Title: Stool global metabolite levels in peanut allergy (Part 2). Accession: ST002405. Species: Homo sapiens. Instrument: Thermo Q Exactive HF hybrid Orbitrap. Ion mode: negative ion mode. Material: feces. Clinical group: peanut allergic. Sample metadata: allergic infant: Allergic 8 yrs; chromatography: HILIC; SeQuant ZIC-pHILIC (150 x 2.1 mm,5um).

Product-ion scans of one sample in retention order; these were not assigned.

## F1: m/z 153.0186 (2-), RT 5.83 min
# m/z,I(rel)
109.0286,100
153.0187,91
108.0208,80
85.0286,5
95.0128,4
123.0079,4
81.0333,3

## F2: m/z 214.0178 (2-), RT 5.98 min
# m/z,I(rel)
214.0180,100
79.9563,17
107.0367,10
128.0344,9
170.9991,7
134.0603,6
92.0497,6
172.0069,2
150.0554,2
133.8467,1
156.1183,1
108.0446,1

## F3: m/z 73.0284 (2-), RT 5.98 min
# m/z,I(rel)
73.0285,100
77.9446,1
76.6871,1
76.6830,1
76.3611,1
58.9371,1
70.5289,1
64.9238,1
67.5594,1
76.6312,1
70.4614,1
80.0935,1
87.7858,1
53.3220,1

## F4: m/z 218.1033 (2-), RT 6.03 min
# m/z,I(rel)
88.0394,100
218.1036,75
146.0817,46
160.0623,24
71.0492,13
71.0127,8
99.0443,5
107.0353,4
134.0461,3

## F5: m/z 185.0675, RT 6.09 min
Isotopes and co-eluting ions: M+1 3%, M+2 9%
# m/z,I(rel)
142.0615,100
125.0348,25
98.0112,17
113.0348,16
59.0241,3
111.0187,3
185.0661,3
127.0141,2

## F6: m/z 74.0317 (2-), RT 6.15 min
# m/z,I(rel)
74.0318,100
83.7256,1

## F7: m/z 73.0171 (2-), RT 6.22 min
# m/z,I(rel)
73.0285,100

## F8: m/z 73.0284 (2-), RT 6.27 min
# m/z,I(rel)
73.0285,100

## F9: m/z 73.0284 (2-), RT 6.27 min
# m/z,I(rel)
73.0285,100

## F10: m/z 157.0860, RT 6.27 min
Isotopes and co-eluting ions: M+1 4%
# m/z,I(rel)
157.0865,100
107.8785,1
98.9546,1
139.0762,1

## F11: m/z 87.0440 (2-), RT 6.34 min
# m/z,I(rel)
87.0442,100
96.2276,1
91.9055,1
83.9746,1
81.3384,1
102.0663,1
58.3883,1

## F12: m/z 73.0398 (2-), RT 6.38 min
# m/z,I(rel)
73.0285,100

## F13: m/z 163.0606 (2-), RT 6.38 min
# m/z,I(rel)
163.0607,100
89.0234,41
73.0285,16
71.0128,14
87.0079,8
145.0502,8
83.0490,3
117.0548,3
155.9820,1
77.9450,1
133.7302,1
59.0127,1
96.2304,1
101.0232,1

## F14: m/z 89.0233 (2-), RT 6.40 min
# m/z,I(rel)
89.0234,100
76.8504,3
76.8454,2
70.6012,2
76.8757,2
73.6384,2
70.5743,2
84.0259,2
86.3714,2
71.0125,2
76.8802,2
70.5274,2
77.9505,2
107.8875,2

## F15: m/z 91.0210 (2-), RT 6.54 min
# m/z,I(rel)
74.9898,100
93.0004,70
91.0210,19
59.9661,11
75.9612,6

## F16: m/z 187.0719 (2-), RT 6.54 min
# m/z,I(rel)
187.0724,100
144.0660,7
143.1182,5
84.0444,5
130.0865,5
98.0107,3
155.9411,1
169.0622,1
133.6951,1
73.0394,1
169.0485,1
111.0186,1
77.0544,1
84.1307,1

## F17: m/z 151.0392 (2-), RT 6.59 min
# m/z,I(rel)
107.0492,100
93.0336,90
121.0287,70
65.0386,28
83.0489,14
108.0203,14
151.0391,12
109.0284,10
81.0333,9
136.0157,9
95.0489,8
133.8480,5
111.0439,5
156.1224,4

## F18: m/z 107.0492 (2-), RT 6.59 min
# m/z,I(rel)
107.0493,100
65.0386,13
79.0543,6
96.2206,1
77.9393,1
58.9339,1
76.1854,1
83.3430,1
64.4135,1
122.0322,1
70.6933,1
116.5219,1
77.8225,1

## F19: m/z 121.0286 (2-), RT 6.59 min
# m/z,I(rel)
121.0286,100
93.0336,18
79.0176,2
79.4001,1
105.6692,1
77.9431,1
83.1120,1
83.3495,1
124.3792,1
69.8406,1
83.0455,1
61.8770,1

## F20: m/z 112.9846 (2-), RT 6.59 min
# m/z,I(rel)
68.9947,100
112.9842,5
85.0281,5

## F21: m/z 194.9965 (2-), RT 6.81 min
# m/z,I(rel)
80.9642,100
194.9967,99
79.9565,3

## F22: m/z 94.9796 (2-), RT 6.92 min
# m/z,I(rel)
76.9690,100
94.9797,42

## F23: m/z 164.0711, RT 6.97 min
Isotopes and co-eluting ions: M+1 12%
# m/z,I(rel)
164.0713,100
147.0446,93
72.0081,21
120.0447,19

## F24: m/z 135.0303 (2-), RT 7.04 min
# m/z,I(rel)
135.0305,100
92.0244,64
65.0135,8
66.0085,3
133.0148,2

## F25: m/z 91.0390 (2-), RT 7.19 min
# m/z,I(rel)
74.9898,100
93.0004,69
59.0128,38
59.9662,11
75.9611,6
71.0126,3

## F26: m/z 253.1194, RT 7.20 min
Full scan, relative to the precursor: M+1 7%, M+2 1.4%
# m/z,I(rel)
253.1196,100
94.0288,39
124.0395,34
66.0338,8
223.1090,5
128.0705,2
179.0821,1
83.9062,1

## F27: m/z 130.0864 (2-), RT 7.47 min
# m/z,I(rel)
130.0866,100
133.7095,2
80.3476,1
58.9372,1
83.9047,1
76.7830,1
107.8841,1
80.2361,1
76.7727,1
73.6144,1
101.5483,1
76.7894,1
84.0416,1
76.8918,1

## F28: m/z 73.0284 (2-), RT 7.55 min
# m/z,I(rel)
73.0285,100
70.6968,1

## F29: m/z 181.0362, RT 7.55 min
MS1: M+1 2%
# m/z,I(rel)
181.0365,100
138.0303,12
110.0353,4
166.0130,4
156.0409,2
123.0066,2
83.0237,2
69.0083,2
107.8772,1
155.9176,1
96.0188,1
136.0340,1
83.9712,1
76.8775,1

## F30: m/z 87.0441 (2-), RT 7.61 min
# m/z,I(rel)
87.0442,100
76.4697,2
80.1439,2
79.9065,2
76.7148,2
96.2266,2
91.7476,2
76.4907,2
73.4621,2
77.9436,2
91.2690,2
64.4160,2
67.6016,2
58.9364,2

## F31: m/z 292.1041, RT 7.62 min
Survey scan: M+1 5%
# m/z,I(rel)
89.0234,100
142.0503,17
83.0128,8
58.0285,2
202.0705,2

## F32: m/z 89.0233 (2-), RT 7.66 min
# m/z,I(rel)
89.0234,100
71.0127,4
76.4509,2
59.0128,1
70.6945,1
65.8870,1
58.9359,1
83.2622,1
83.3984,1
87.4858,1
83.5195,1
67.0331,1

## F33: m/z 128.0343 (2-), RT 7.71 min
# m/z,I(rel)
128.0345,100
96.2232,1
133.8257,1
64.4142,1
121.7865,1
76.8418,1
77.9436,1
80.5850,1
70.6493,1
84.0739,1
57.6879,1
64.8836,1
73.8845,1
62.8406,1

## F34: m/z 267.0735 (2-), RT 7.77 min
# m/z,I(rel)
267.0740,100
135.0304,93
92.0244,14
108.0195,12
126.0302,5

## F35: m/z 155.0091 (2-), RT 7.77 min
# m/z,I(rel)
111.0191,100
155.0095,4
111.0420,3

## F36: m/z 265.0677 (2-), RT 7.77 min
# m/z,I(rel)
202.0720,100
61.9873,53
84.0445,5

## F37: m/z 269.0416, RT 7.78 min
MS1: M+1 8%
# m/z,I(rel)
61.9873,100
206.0456,15
162.0556,3

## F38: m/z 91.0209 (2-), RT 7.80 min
# m/z,I(rel)
74.9898,100
93.0004,68
91.0212,18
59.9663,12
59.0128,6
75.9610,4

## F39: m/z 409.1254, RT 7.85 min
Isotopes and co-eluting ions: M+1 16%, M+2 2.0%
# m/z,I(rel)
202.0720,100
206.0457,6
84.0445,6
162.0557,2

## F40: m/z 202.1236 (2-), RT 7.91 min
# m/z,I(rel)
84.0445,100
59.0128,57
140.0710,50
156.0661,45
184.0612,30
158.0816,21
71.0129,5
112.0395,4
138.0551,4
66.0337,4

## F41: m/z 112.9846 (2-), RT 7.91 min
# m/z,I(rel)
68.9947,100
112.9842,5

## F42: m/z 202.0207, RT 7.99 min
# m/z,I(rel)
84.0445,100
59.0128,57
140.0709,55
156.0661,51
184.0613,30
158.0817,27
71.0127,6
112.0393,4

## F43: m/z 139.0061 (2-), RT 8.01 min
# m/z,I(rel)
139.0064,100
79.9564,51
80.9641,9
136.9909,2

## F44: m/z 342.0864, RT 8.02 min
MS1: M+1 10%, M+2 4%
# m/z,I(rel)
139.0063,100
79.9564,26
80.9642,4
300.3762,2

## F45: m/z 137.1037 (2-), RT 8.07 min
# m/z,I(rel)
137.1038,100
93.0446,4
156.1899,2
93.0336,2
121.7888,2
76.9792,2
133.9190,2
77.9451,2
156.2037,2
107.8853,2
70.6998,1
112.6487,1
70.6962,1
96.2280,1

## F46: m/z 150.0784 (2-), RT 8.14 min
# m/z,I(rel)
150.0784,100
129.0548,53
141.0732,19
115.0388,11
283.1575,9
183.1020,7
97.0645,5
133.9702,4
107.8746,4
96.2223,4
121.7806,4
86.3609,4
77.9406,3
156.2671,3

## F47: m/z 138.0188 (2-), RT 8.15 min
# m/z,I(rel)
94.0289,100
138.0187,15
156.1419,3
107.8793,2

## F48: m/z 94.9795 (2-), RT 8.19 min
# m/z,I(rel)
76.9690,100
94.9796,43

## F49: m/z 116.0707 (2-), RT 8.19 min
# m/z,I(rel)
116.0709,100
80.3526,5
84.0218,5
76.8950,4
121.7824,4
64.4149,4
101.5337,4
54.1266,4
86.3644,4
73.6773,4

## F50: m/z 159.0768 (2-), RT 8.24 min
# m/z,I(rel)
159.0772,100
88.0394,41
115.0863,26
115.0752,9
87.0553,6
116.0708,5
98.0597,5
156.1843,1
150.0782,1
107.8865,1
72.0438,1
86.3680,1
96.2282,1
121.7902,1

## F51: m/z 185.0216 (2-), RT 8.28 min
# m/z,I(rel)
110.9844,100
78.9581,99
185.0219,89
152.9954,9

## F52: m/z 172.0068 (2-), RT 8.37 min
# m/z,I(rel)
172.0070,100
79.9563,28
108.0446,3
107.0358,1

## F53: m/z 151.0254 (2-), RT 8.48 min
# m/z,I(rel)
151.0256,100
108.0194,24
126.0297,1
136.0156,1
83.0239,1
70.6984,1
109.0031,1

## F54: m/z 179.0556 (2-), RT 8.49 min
# m/z,I(rel)
179.0557,100
89.0234,37
161.0450,16
73.0285,15
59.0128,8
71.0129,6
133.0494,4
99.0440,3
75.0074,3
101.0234,2
87.0075,1
155.8240,1
184.1041,1
96.2241,1

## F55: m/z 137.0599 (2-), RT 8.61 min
# m/z,I(rel)
137.0601,100
95.0493,35
57.0334,2
77.9464,1
87.3909,1
54.1288,1
76.1717,1
107.8833,1
122.0371,1
134.0426,1
83.4598,1
64.4501,1
83.4649,1
61.9840,1

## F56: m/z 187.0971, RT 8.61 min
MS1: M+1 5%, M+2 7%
# m/z,I(rel)
187.0971,100
125.0964,86
117.0658,4
97.0648,4

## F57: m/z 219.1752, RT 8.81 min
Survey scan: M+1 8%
# m/z,I(rel)
219.1755,100
131.0454,4
175.0721,1
184.2153,1
77.9396,1
155.9126,1
155.9252,1
133.0650,1
159.0622,1
84.0709,1
87.8729,1
88.0252,1
72.9444,1

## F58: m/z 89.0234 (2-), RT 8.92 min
# m/z,I(rel)
89.0234,100
71.0125,2
107.8709,2
67.7001,2
76.8145,2
73.5821,2
77.9382,2
84.0854,2
76.8739,1
87.0078,1
58.9335,1
80.2703,1
76.8927,1
70.6139,1

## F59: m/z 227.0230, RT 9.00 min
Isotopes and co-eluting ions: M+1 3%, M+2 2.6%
# m/z,I(rel)
227.0231,100
80.9642,68
115.0391,7
127.0392,7
209.0120,4
79.9562,4
97.0283,3
71.0125,2

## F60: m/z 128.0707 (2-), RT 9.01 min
# m/z,I(rel)
128.0708,100
133.7039,2
96.2259,1
83.9849,1
80.4709,1
84.1736,1
70.6957,1
137.0266,1
92.1666,1
101.8249,1
86.3648,1
64.4163,1
101.7359,1
107.8856,1

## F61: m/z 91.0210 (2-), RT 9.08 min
# m/z,I(rel)
74.9897,100
93.0004,71
91.0211,19
59.9663,13
75.9611,5
59.0125,3

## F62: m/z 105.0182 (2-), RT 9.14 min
# m/z,I(rel)
105.0185,100
72.9921,33
75.0077,26
59.0128,12
107.8768,2
91.6072,2
96.2236,2
76.3500,2
86.3620,2
83.4029,2
121.7821,2
83.4859,1
67.4446,1

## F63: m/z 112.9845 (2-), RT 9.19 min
# m/z,I(rel)
68.9947,100
112.9842,5

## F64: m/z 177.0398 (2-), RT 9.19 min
# m/z,I(rel)
87.0078,100
177.0400,15
129.0184,13
59.0126,4
73.0283,3

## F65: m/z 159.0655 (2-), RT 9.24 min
# m/z,I(rel)
115.0756,100
159.0657,76
141.0550,9

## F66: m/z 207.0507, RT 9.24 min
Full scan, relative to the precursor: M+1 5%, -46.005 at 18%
# m/z,I(rel)
87.0078,100
73.0284,27
207.0511,26
127.0393,18
85.0286,13
71.0125,8
117.0180,7
115.0386,6
101.0229,6
59.0126,2
113.0233,2
147.0289,2

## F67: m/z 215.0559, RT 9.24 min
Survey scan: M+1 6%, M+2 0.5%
# m/z,I(rel)
215.0562,100
145.0977,30
139.0390,7
87.0077,7
75.0077,6
167.0343,4
171.1498,4
59.0125,4
197.0451,3
85.0283,3
111.0443,3
185.0457,3
155.0342,3
197.0817,2

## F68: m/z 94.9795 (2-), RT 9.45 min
# m/z,I(rel)
76.9690,100
94.9796,43

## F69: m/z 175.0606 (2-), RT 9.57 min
# m/z,I(rel)
175.0604,100
115.0391,61
85.0649,24
113.0599,22
145.0613,13
157.0499,10
131.0708,6
112.9843,4
133.9750,2
113.0230,2
68.9942,1

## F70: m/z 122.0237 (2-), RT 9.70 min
# m/z,I(rel)
122.0237,100
76.9467,17
84.1895,16
88.1518,15
84.1661,14
86.3622,14
80.4034,13
70.6980,13
77.0303,13
80.4878,13
78.0338,13
96.9654,12
88.0551,12
84.1949,12

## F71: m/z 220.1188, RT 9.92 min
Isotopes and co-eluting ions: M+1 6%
# m/z,I(rel)
60.9920,100
99.0442,23
158.1177,10
128.0709,2
156.1191,2
176.0562,2

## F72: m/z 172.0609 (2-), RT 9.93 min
# m/z,I(rel)
172.0611,100
128.0708,51
126.0549,7

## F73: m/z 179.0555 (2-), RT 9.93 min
# m/z,I(rel)
179.0558,100
161.0451,56
59.0128,21
85.0285,20
89.0234,15
131.0343,12
71.0126,11
97.0289,8
83.0125,2
57.0332,2
155.9963,2
72.9919,2
77.0924,2
119.0339,2

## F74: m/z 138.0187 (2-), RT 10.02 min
# m/z,I(rel)
94.0288,100
138.0188,29
66.0339,8

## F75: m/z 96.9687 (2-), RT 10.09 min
# m/z,I(rel)
78.9657,100
60.9921,65
76.9687,41
78.9575,28
84.2557,8
77.0930,8
70.8024,7
86.3675,7
77.9496,6
77.2296,6
54.1307,6
70.7017,6
77.8217,6
58.9413,6

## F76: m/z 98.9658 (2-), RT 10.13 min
# m/z,I(rel)
60.9919,100
76.9688,32
70.6864,25
76.8964,24
80.4288,24
73.6594,24
70.6908,23
80.4339,23
73.7320,23
84.0447,23
76.9736,22
78.9643,21
88.0870,21
73.7274,21

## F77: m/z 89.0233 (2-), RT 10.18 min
# m/z,I(rel)
89.0234,100
59.0124,2
87.2539,2
107.8860,1
83.2804,1
77.7564,1
83.2375,1
83.1908,1
83.3805,1
76.1980,1
86.3678,1
83.2307,1
71.0128,1
83.3872,1

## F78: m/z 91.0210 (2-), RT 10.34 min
# m/z,I(rel)
74.9897,100
93.0003,69
91.0211,18
59.9662,10
75.9612,5

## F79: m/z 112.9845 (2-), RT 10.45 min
# m/z,I(rel)
68.9947,100
112.9844,7
73.7084,3

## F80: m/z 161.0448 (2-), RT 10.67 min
# m/z,I(rel)
89.0234,100
161.0450,50
117.0549,11
87.0078,5
71.0126,5

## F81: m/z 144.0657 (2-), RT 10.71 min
# m/z,I(rel)
144.0659,100
142.0503,3
107.8858,1
156.1439,1
70.7018,1
133.8698,1
77.1666,1
84.1786,1
96.2332,1
138.5775,1
84.1835,1
76.8621,1
58.9389,1
77.9472,1

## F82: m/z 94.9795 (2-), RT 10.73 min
# m/z,I(rel)
76.9690,100
94.9797,44

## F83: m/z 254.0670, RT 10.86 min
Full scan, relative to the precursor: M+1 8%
# m/z,I(rel)
124.0396,100
254.0674,35
94.0288,32
210.0772,17
66.0339,13
236.0567,4

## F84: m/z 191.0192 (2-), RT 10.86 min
# m/z,I(rel)
85.0285,100
191.0197,14
57.0334,10
59.0128,6
84.0202,3
147.0289,3

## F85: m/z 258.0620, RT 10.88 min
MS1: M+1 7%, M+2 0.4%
# m/z,I(rel)
110.0238,100
196.0613,55
240.0517,5
258.0639,4
111.0079,3

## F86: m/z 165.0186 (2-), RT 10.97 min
# m/z,I(rel)
121.0286,100
165.0190,16
121.0649,4
149.0090,3
119.0494,3

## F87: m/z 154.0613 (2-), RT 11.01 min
# m/z,I(rel)
154.0616,100
93.0448,30
137.0349,23
110.0715,9
81.0445,5
136.0509,5
108.0557,4
72.0079,4
80.0369,4
67.0289,4
133.9685,2
118.0403,1
156.2681,1
107.8798,1

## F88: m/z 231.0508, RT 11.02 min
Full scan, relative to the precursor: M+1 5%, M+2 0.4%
# m/z,I(rel)
143.0343,100
231.0511,50
169.0501,20
87.0078,17
195.0297,12
125.0602,11
71.0491,10
81.0335,10
167.0343,8
107.0488,6
213.0406,5
143.0698,3
125.0231,3
96.9591,3

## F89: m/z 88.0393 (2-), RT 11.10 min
# m/z,I(rel)
88.0394,100
86.3661,1
76.7076,1
80.2659,1
107.8830,1
64.4170,1
76.7554,1
70.4462,1
96.2287,1
96.1072,1
101.5385,1
64.9908,1
101.5469,1
83.7362,1

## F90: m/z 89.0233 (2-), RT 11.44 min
# m/z,I(rel)
89.0234,100
71.0126,2
87.0076,2
59.0128,2
86.3661,1
76.5894,1
107.8856,1
76.6233,1
64.4178,1
83.7060,1
67.6280,1
76.6124,1
70.4512,1
70.3396,1

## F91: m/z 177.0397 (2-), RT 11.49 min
# m/z,I(rel)
177.0401,100
89.0234,46
75.0077,40
87.0078,33
159.0293,14
115.0390,12
71.0490,5
85.0282,5
105.0180,5
131.0341,4
119.0340,3
101.0233,3
156.2190,2
77.0505,1
